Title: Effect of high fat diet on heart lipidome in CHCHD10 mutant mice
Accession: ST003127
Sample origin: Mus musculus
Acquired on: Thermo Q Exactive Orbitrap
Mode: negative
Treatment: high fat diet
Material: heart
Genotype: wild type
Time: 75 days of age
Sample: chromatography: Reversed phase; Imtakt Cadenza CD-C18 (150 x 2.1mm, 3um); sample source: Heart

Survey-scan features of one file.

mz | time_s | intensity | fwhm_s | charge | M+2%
1530.9273 | 1342 | 4.7e4 | 5 | 1 | -
1570.9833 | 1344 | 5.1e5 | 14 | - | -
1012.7714 | 1344 | 3.9e5 | 13 | 1 | 26
828.6500 | 1344 | 2.4e5 | 6 | 1 | 16
1039.7902 | 1344 | 8.6e4 | 13 | 1 | -
738.6630 | 1344 | 6.4e4 | 15 | 1 | -
789.7710 | 1344 | 5.3e4 | 15 | 1 | -
985.7484 | 1345 | 3.3e5 | 9 | 1 | 24
1580.9384 | 1345 | 1.7e5 | 9 | 1 | -
726.5603 | 1345 | 1.3e5 | 8 | 1 | 18
1585.9347 | 1345 | 1.3e5 | 9 | 1 | 48
696.6428 | 1345 | 6.7e4 | 8 | - | -
1579.9140 | 1345 | 5.2e4 | 9 | - | -
793.6565 | 1345 | 5.1e4 | 7 | - | -
706.6360 | 1346 | 4.0e5 | 12 | 1 | 12
1533.9190 | 1346 | 1.3e5 | 11 | 1 | 71
723.6264 | 1346 | 1.2e5 | 11 | 1 | -
374.2453 | 1346 | 8.5e4 | 9 | - | -
373.9948 | 1346 | 7.6e4 | 8 | 2 | -
669.6238 | 1347 | 2.3e5 | 9 | 1 | -
747.4799 | 1347 | 1.9e5 | 8 | 2 | -
1028.7708 | 1347 | 8.9e4 | 8 | 1 | -
712.6474 | 1348 | 4.6e5 | 8 | 1 | 14
1011.7648 | 1348 | 3.4e5 | 13 | - | -
1037.7804 | 1348 | 2.5e5 | 11 | 1 | -
729.6369 | 1348 | 2.0e5 | 8 | 1 | 17
685.6108 | 1348 | 1.5e5 | 7 | 1 | -
1594.8833 | 1348 | 4.7e4 | 9 | 1 | 87
670.5917 | 1350 | 5.2e5 | 8 | 1 | 35
379.2691 | 1350 | 3.2e5 | 316 | - | -
634.6122 | 1350 | 1.8e5 | 8 | 1 | -
759.7600 | 1350 | 1.3e5 | 13 | - | -
1151.8120 | 1350 | 8.4e4 | 8 | 1 | -
763.6046 | 1350 | 7.6e4 | 8 | 1 | -
974.8218 | 1350 | 5.9e4 | 8 | 1 | -
1568.9655 | 1351 | 2.1e5 | 7 | - | -
748.6074 | 1351 | 1.3e5 | 7 | 1 | -
1369.9186 | 1351 | 1.0e5 | 11 | 1 | -
1014.7902 | 1351 | 9.6e4 | 5 | 1 | -
988.7734 | 1351 | 8.9e4 | 7 | 1 | -
1433.9505 | 1351 | 8.2e4 | 14 | 1 | 48
947.7957 | 1351 | 6.6e4 | 7 | - | -
879.4583 | 1351 | 5.3e4 | 7 | - | -
1493.9448 | 1352 | 3.9e5 | 7 | 1 | -
1056.8008 | 1352 | 2.9e5 | 7 | 1 | 28
1483.9635 | 1352 | 1.1e5 | 8 | 1 | -
294.1792 | 1352 | 9.1e4 | 168 | - | -
1417.9146 | 1352 | 4.8e4 | 7 | - | -
817.6506 | 1352 | 4.7e4 | 7 | 1 | -
1571.9923 | 1353 | 5.2e5 | 12 | 1 | -
760.7635 | 1353 | 8.9e4 | 9 | 1 | -
875.8440 | 1354 | 7.2e4 | 9 | - | -
1538.9400 | 1354 | 6.2e4 | 7 | - | -
1448.2588 | 1355 | 1.0e5 | 7 | - | -
665.6204 | 1355 | 1.0e5 | 8 | - | -
1450.2138 | 1355 | 9.7e4 | 9 | - | -
362.2453 | 1357 | 2.2e5 | 10 | - | -
361.9945 | 1357 | 2.2e5 | 9 | - | -
1485.9113 | 1357 | 1.2e5 | 9 | 1 | -
1449.4160 | 1357 | 9.5e4 | 7 | 1 | -
735.4797 | 1357 | 5.4e4 | 7 | 2 | -
361.8725 | 1357 | 5.1e4 | 6 | 2 | -
1447.5605 | 1358 | 7.8e4 | 10 | - | -
1418.9276 | 1358 | 5.8e4 | 8 | - | -
831.4585 | 1359 | 4.4e5 | 10 | 1 | -
1105.1903 | 1359 | 2.2e5 | 7 | 2 | -
736.9880 | 1359 | 1.4e5 | 11 | - | -
1546.8827 | 1359 | 7.1e4 | 9 | 1 | 104
362.1188 | 1359 | 5.8e4 | 9 | - | -
695.4668 | 1359 | 5.2e4 | 14 | - | -
748.4859 | 1360 | 2.3e5 | 7 | 2 | -
1448.2069 | 1360 | 2.0e5 | 12 | - | -
1032.8015 | 1360 | 1.8e5 | 7 | 1 | -
720.6516 | 1360 | 1.7e5 | 12 | - | -
1531.9197 | 1360 | 9.1e4 | 8 | 1 | -
1432.9376 | 1360 | 6.8e4 | 7 | - | -
776.5578 | 1360 | 5.6e4 | 13 | - | -
374.7490 | 1360 | 5.1e4 | 8 | - | -
682.6353 | 1361 | 1.5e5 | 8 | 1 | -
1499.1407 | 1361 | 1.1e5 | 7 | - | -
374.4981 | 1361 | 5.2e4 | 7 | - | -
1165.9900 | 1362 | 1.7e5 | 374 | - | -
736.4871 | 1362 | 1.4e5 | 12 | - | -
831.8180 | 1362 | 7.9e4 | 14 | 1 | -
1460.9668 | 1362 | 6.0e4 | 14 | - | -
297.2433 | 1362 | 5.6e4 | 14 | - | -
1435.9664 | 1364 | 5.1e5 | 9 | 1 | -
648.6279 | 1364 | 2.4e5 | 9 | 1 | -
473.2825 | 1364 | 1.8e5 | 40 | - | -
221.1547 | 1364 | 1.1e5 | 156 | - | -
961.8109 | 1364 | 8.8e4 | 5 | - | -
721.6544 | 1364 | 8.3e4 | 9 | - | -
726.6609 | 1364 | 7.5e4 | 6 | - | -
761.4934 | 1364 | 7.5e4 | 14 | 2 | -
849.4694 | 1364 | 6.0e4 | 11 | - | -
857.4749 | 1364 | 5.1e4 | 11 | - | -
1512.9376 | 1364 | 5.0e4 | 6 | - | -
879.4592 | 1364 | 4.8e4 | 7 | - | -
1461.9796 | 1365 | 2.3e5 | 11 | 1 | -
678.6411 | 1365 | 1.2e5 | 9 | 1 | -
